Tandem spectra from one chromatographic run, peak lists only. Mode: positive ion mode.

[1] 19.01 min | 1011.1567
```
681.4356/100.0
682.4387/44.4
683.4429/11.1
681.9379/6.4
```

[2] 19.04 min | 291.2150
```
109.1064/100.0
67.0578/12.9
105.0750/12.6
119.0911/10.0
91.0590/9.9
110.1101/8.6
145.1075/8.2
81.0741/8.1
157.1082/7.4
183.1251/7.3
143.0914/7.2
199.1567/6.3
142.0841/6.1
129.0761/5.6
93.0743/5.1
107.0906/5.0
127.1182/5.0
117.0759/4.9
131.0912/4.8
128.0676/4.5
185.1411/4.4
173.1402/4.4
```

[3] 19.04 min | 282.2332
```
282.2330/100.0
134.1027/27.9
106.0704/10.4
93.0616/3.9
211.1434/3.5
119.0785/3.2
210.1375/3.1
83.0897/3.1
94.0700/3.0
135.1065/2.9
```

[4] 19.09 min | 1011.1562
```
681.4350/100.0
682.4385/46.1
683.4414/10.5
681.9366/6.1
```

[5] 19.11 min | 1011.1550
```
681.4352/100.0
682.4387/49.4
683.4422/11.7
681.9371/5.9
```

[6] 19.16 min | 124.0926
```
124.0929/100.0
122.1024/38.2
83.0643/6.3
```

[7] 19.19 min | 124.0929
```
124.0929/100.0
122.1025/38.2
106.0699/6.4
83.0651/5.3
```

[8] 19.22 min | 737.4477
```
737.4468/100.0
489.2633/10.5
91.0595/2.5
490.2683/2.3
79.0585/2.2
```

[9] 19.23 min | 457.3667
```
457.3668/100.0
136.0586/19.6
124.1177/7.4
123.1229/3.5
138.0564/3.4
```

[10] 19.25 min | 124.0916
```
124.0928/100.0
122.1022/31.0
83.0645/6.4
82.0694/4.9
```

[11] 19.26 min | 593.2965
```
593.2964/100.0
445.2189/14.4
431.2024/11.2
446.2243/10.1
417.2222/6.9
447.2321/6.7
419.2382/6.2
432.2078/6.1
433.2546/5.5
460.2422/4.8
418.2287/4.6
403.2062/4.5
461.2494/4.3
431.2384/4.0
533.2734/3.6
417.1860/3.3
459.2336/3.3
430.1937/3.3
405.2220/3.1
434.2588/3.1
420.2412/2.6
433.2153/2.6
404.2133/2.4
432.2444/2.4
445.2554/2.3
505.2408/2.3
416.2155/2.2
389.1909/2.1
```

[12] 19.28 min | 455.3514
```
455.3506/100.0
```

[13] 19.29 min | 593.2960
```
593.2963/100.0
445.2178/23.4
431.2016/19.7
446.2237/16.6
419.2372/11.6
432.2073/11.4
447.2317/10.6
417.2219/10.3
433.2535/9.4
403.2058/8.0
460.2407/7.3
418.2282/7.1
461.2480/6.7
417.1856/6.6
533.2728/6.1
459.2338/5.3
404.2122/5.3
405.2211/5.2
431.2378/4.7
433.2143/4.5
430.1936/4.3
434.2586/4.3
420.2412/3.9
389.1899/3.8
448.2363/3.2
402.1976/3.2
505.2404/3.1
432.2442/3.1
```

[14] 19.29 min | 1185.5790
```
593.2953/100.0
594.2983/39.2
533.2725/33.2
534.2759/12.2
461.2481/9.6
460.2415/9.2
595.3015/7.6
505.2404/7.6
```

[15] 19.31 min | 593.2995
```
593.2984/100.0
445.2182/42.3
431.2020/35.6
446.2241/28.4
419.2377/21.0
432.2078/19.9
447.2321/18.5
417.2223/18.0
433.2540/16.1
403.2062/15.1
460.2411/13.2
418.2286/12.4
417.1858/11.8
461.2487/11.6
533.2736/10.4
459.2340/10.3
405.2214/9.9
404.2125/9.5
431.2383/8.2
433.2151/7.6
430.1940/7.4
434.2588/7.1
389.1901/7.0
420.2418/6.9
402.1982/6.0
432.2447/5.7
448.2371/5.2
418.1913/5.2
```

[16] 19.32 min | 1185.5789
```
593.2958/100.0
594.2989/46.2
533.2731/40.0
534.2763/15.1
461.2488/12.6
460.2419/12.4
505.2410/9.7
595.3018/9.4
447.2333/5.4
```

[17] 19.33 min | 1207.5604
```
539.2600/100.0
615.2777/49.0
540.2633/36.0
616.2813/21.5
593.2957/10.0
510.2197/8.6
541.2665/6.2
617.2841/4.6
```

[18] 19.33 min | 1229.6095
```
593.2953/100.0
594.2983/38.9
533.2728/32.3
534.2762/13.3
595.3017/9.2
637.2595/9.1
461.2479/8.6
561.2413/8.0
460.2409/6.0
539.2614/5.6
505.2404/5.4
```

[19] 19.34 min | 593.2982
```
593.2974/100.0
445.2179/41.7
431.2018/36.1
446.2239/28.4
419.2373/21.2
432.2074/20.0
447.2319/18.7
417.2221/18.3
433.2537/16.3
403.2059/15.1
460.2408/13.2
418.2285/12.6
461.2482/11.8
417.1856/11.5
533.2730/11.1
459.2340/10.4
405.2211/9.9
404.2123/9.1
431.2380/8.4
433.2146/7.6
430.1938/7.5
434.2587/7.3
389.1897/7.2
420.2414/6.7
402.1979/5.9
432.2444/5.6
418.1911/5.1
448.2369/5.1
```

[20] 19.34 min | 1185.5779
```
593.2957/100.0
594.2987/49.0
533.2727/43.6
534.2759/17.1
461.2484/14.4
460.2416/13.6
505.2407/10.6
595.3014/9.8
447.2332/5.6
462.2531/4.7
```

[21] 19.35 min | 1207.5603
```
539.2605/100.0
615.2784/53.6
540.2640/37.5
616.2820/22.7
510.2209/17.6
593.2961/11.3
541.2666/7.9
524.2362/7.0
511.2243/5.4
583.2519/4.7
617.2843/4.3
594.3006/4.0
```

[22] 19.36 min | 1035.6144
```
593.2949/100.0
594.2981/40.1
460.2422/20.7
461.2486/20.0
533.2729/17.5
505.2412/13.9
447.2333/9.0
595.3008/8.0
534.2777/7.4
431.2028/6.4
446.2237/6.1
445.2179/5.9
433.2550/5.7
462.2505/5.4
432.2086/5.1
506.2436/4.9
459.2346/4.9
434.2590/4.1
```

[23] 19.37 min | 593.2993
```
593.2987/100.0
445.2186/37.4
431.2024/31.8
446.2244/25.3
419.2380/18.8
432.2081/17.9
447.2326/16.5
417.2226/16.1
433.2544/14.5
403.2065/13.1
460.2415/11.5
418.2290/11.2
417.1863/10.6
461.2489/10.1
533.2737/9.9
459.2346/9.1
405.2218/8.8
404.2128/8.2
431.2387/7.2
430.1943/6.8
434.2592/6.4
433.2155/6.3
389.1905/6.1
420.2421/6.0
402.1987/5.3
432.2448/5.0
418.1917/4.8
448.2372/4.7
```

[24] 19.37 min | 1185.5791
```
593.2960/100.0
594.2991/38.9
533.2731/38.5
534.2763/14.0
461.2487/11.9
460.2418/11.5
505.2406/8.9
595.3023/7.9
447.2332/4.8
```

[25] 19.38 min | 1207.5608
```
539.2600/100.0
615.2780/52.1
540.2640/39.1
616.2827/19.4
593.2957/19.2
510.2205/17.5
541.2661/6.9
594.2980/6.7
511.2245/6.0
533.2731/5.9
524.2360/5.8
617.2844/5.4
583.2520/4.4
```

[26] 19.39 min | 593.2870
```
445.2184/100.0
431.2024/85.0
446.2245/66.6
419.2381/50.8
432.2080/45.8
447.2324/44.8
417.2227/41.4
433.2543/39.2
403.2064/35.2
460.2415/29.9
418.2289/28.4
461.2489/28.2
417.1861/27.3
533.2733/24.2
405.2217/23.3
459.2345/22.9
404.2127/20.3
431.2389/17.8
430.1943/17.6
433.2151/17.5
420.2421/16.5
434.2592/15.8
389.1904/15.5
432.2447/13.6
402.1985/13.4
418.1915/12.9
448.2372/12.7
505.2412/12.6
```

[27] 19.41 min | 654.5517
```
368.3655/100.0
654.5510/78.0
102.0964/29.0
369.3694/22.1
311.3066/22.1
81.0742/13.0
123.1224/8.7
312.3077/6.0
84.0852/5.9
370.3733/5.5
```

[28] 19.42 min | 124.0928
```
124.0929/100.0
122.1023/27.4
83.0646/4.7
```

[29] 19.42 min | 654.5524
```
368.3663/100.0
654.5518/77.8
102.0965/25.3
311.3066/23.9
369.3692/23.7
81.0737/11.9
84.0852/11.0
123.1222/7.8
312.3095/5.3
95.0900/5.2
377.2564/4.7
370.3700/4.4
```

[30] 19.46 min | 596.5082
```
594.2994/100.0
446.2217/14.8
432.2058/12.3
340.3346/11.6
447.2285/10.2
433.2114/6.2
596.5090/6.0
418.2264/5.9
420.2406/5.8
434.2575/5.6
448.2366/5.6
431.2001/4.6
419.2342/4.6
404.2100/4.5
461.2457/4.2
```

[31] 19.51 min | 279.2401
```
124.1181/100.0
136.0588/71.2
138.0557/30.7
123.1226/19.4
107.0906/16.6
125.1215/13.9
242.1486/11.7
183.1343/11.5
81.0742/9.0
74.0638/7.5
79.0581/6.1
137.0622/5.7
63.0029/4.2
```

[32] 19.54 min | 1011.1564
```
681.4348/100.0
682.4380/45.9
683.4418/11.2
```

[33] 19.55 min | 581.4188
```
109.1065/100.0
251.1897/32.3
581.4179/30.2
185.1405/20.8
277.2065/20.3
119.0912/13.5
67.0577/12.3
105.0750/12.3
355.2554/10.9
209.1410/10.9
157.1087/10.4
195.1252/10.2
221.1415/10.1
207.1255/9.3
81.0739/8.9
145.1077/8.8
411.2835/8.5
127.1178/8.5
110.1101/8.4
183.1248/8.3
93.0747/8.2
121.1073/8.2
169.1087/8.1
107.0906/8.1
91.0589/8.1
193.1095/8.1
143.0918/7.8
171.1245/7.8
```

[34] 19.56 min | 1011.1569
```
681.4347/100.0
682.4382/47.1
683.4412/11.7
```

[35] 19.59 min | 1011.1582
```
681.4354/100.0
682.4387/44.8
683.4421/11.0
```

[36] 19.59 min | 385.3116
```
120.0632/100.0
368.3663/58.3
385.3098/57.3
123.1227/40.6
122.0602/29.9
311.3068/27.4
81.0740/26.4
369.3698/13.6
102.0962/13.5
320.1750/10.4
80.0304/8.5
84.0851/8.4
95.0900/7.7
63.0035/4.7
312.3105/4.7
79.0583/4.6
67.0573/4.5
```

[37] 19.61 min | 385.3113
```
120.0631/100.0
123.1226/39.8
385.3105/39.7
368.3663/38.8
122.0607/31.0
311.3069/28.7
81.0740/22.9
80.0304/13.0
84.0850/11.5
102.0962/10.9
320.1748/8.6
369.3689/8.2
121.0666/6.4
95.0906/5.0
82.0276/4.9
79.0582/4.8
312.3099/4.7
```

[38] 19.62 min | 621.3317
```
621.3304/100.0
565.2661/8.1
223.0610/6.8
243.9510/6.1
225.9406/5.8
228.9197/5.7
175.0236/5.5
227.9361/5.5
245.9475/5.3
619.4573/5.2
229.9315/5.2
269.9482/4.9
147.1235/4.7
105.0742/4.2
205.0494/4.0
279.1248/3.8
```

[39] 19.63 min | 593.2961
```
593.2961/100.0
533.2731/26.4
445.2181/23.8
431.2018/19.6
446.2240/15.4
419.2375/10.6
417.2222/10.5
432.2076/10.4
433.2539/10.2
534.2764/9.4
447.2318/9.2
403.2060/8.4
460.2413/7.6
418.2285/7.3
461.2484/6.9
417.1858/5.7
459.2341/5.5
404.2121/5.2
405.2216/4.8
431.2383/4.7
434.2583/4.2
430.1938/3.9
433.2146/3.9
389.1898/3.6
420.2417/3.6
402.1981/3.4
432.2442/3.2
416.2144/2.9
```

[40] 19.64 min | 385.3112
```
120.0631/100.0
368.3661/47.6
385.3101/39.9
123.1226/34.7
122.0603/30.7
81.0740/23.3
311.3066/23.0
102.0963/12.2
80.0304/12.0
369.3690/10.6
320.1747/9.1
84.0848/5.2
121.0665/4.7
383.3278/4.7
63.0032/4.7
95.0904/4.4
79.0579/4.2
67.0575/4.2
124.1261/4.1
146.0794/4.0
```

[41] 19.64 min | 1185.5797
```
593.2955/100.0
533.2727/53.2
594.2988/38.7
534.2761/19.9
461.2482/14.7
460.2420/12.9
595.3016/7.6
505.2403/6.3
462.2524/4.3
```

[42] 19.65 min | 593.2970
```
593.2964/100.0
533.2733/27.8
445.2181/26.6
431.2019/21.9
446.2239/17.0
419.2374/11.7
432.2074/11.4
433.2539/11.4
417.2223/11.4
447.2318/10.6
534.2767/10.3
403.2061/9.8
460.2412/8.5
418.2285/8.1
461.2483/7.7
417.1858/6.4
459.2343/6.3
404.2124/5.7
431.2383/5.5
405.2212/5.5
434.2582/4.8
430.1940/4.5
433.2148/4.3
420.2417/4.0
389.1902/4.0
402.1981/3.7
432.2445/3.7
416.2142/3.2
```

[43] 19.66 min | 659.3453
```
659.3447/100.0
109.1066/17.9
119.0912/3.3
67.0576/2.9
91.0588/2.8
165.0384/2.5
105.0752/2.5
107.0907/2.4
135.0874/2.3
133.1075/2.3
145.1076/2.3
147.0868/2.2
197.1408/2.0
213.1362/2.0
251.1900/2.0
157.1088/2.0
169.1087/2.0
195.1252/1.9
161.1034/1.8
193.1093/1.8
209.1411/1.8
143.0918/1.8
207.1253/1.7
171.1248/1.7
173.1404/1.6
121.1075/1.6
110.1099/1.6
93.0738/1.6
```

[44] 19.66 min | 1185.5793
```
593.2963/100.0
533.2734/57.7
594.2997/38.1
534.2760/23.7
461.2493/16.4
460.2416/14.0
595.3033/8.9
505.2410/7.5
447.2341/4.7
462.2526/4.4
```

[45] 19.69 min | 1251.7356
```
593.2956/100.0
533.2729/58.9
594.2986/37.1
534.2762/21.7
461.2484/9.1
460.2415/8.0
595.3022/8.0
505.2408/4.1
```

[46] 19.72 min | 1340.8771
```
681.4339/100.0
682.4374/48.8
683.4407/11.5
603.3998/6.1
621.4109/4.3
```

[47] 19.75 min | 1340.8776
```
681.4346/100.0
682.4375/48.6
683.4409/11.6
603.4012/7.9
527.3306/6.8
621.4114/6.0
```

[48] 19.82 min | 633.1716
```
633.1711/100.0
633.4766/4.8
```

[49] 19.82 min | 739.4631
```
739.4636/100.0
489.2637/6.3
195.0122/3.5
491.2798/3.4
681.4353/2.3
97.0334/1.9
105.0752/1.9
91.0582/1.7
```

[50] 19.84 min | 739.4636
```
739.4625/100.0
489.2633/6.5
195.0113/4.0
491.2776/2.8
681.4321/2.6
682.4348/2.0
79.0583/1.7
```

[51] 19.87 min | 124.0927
```
124.0928/100.0
122.1025/42.2
83.0650/4.6
```

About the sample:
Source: Pseudo-nitzschia multistriata
Mass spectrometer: Bruker Daltonics maXis series
Sample: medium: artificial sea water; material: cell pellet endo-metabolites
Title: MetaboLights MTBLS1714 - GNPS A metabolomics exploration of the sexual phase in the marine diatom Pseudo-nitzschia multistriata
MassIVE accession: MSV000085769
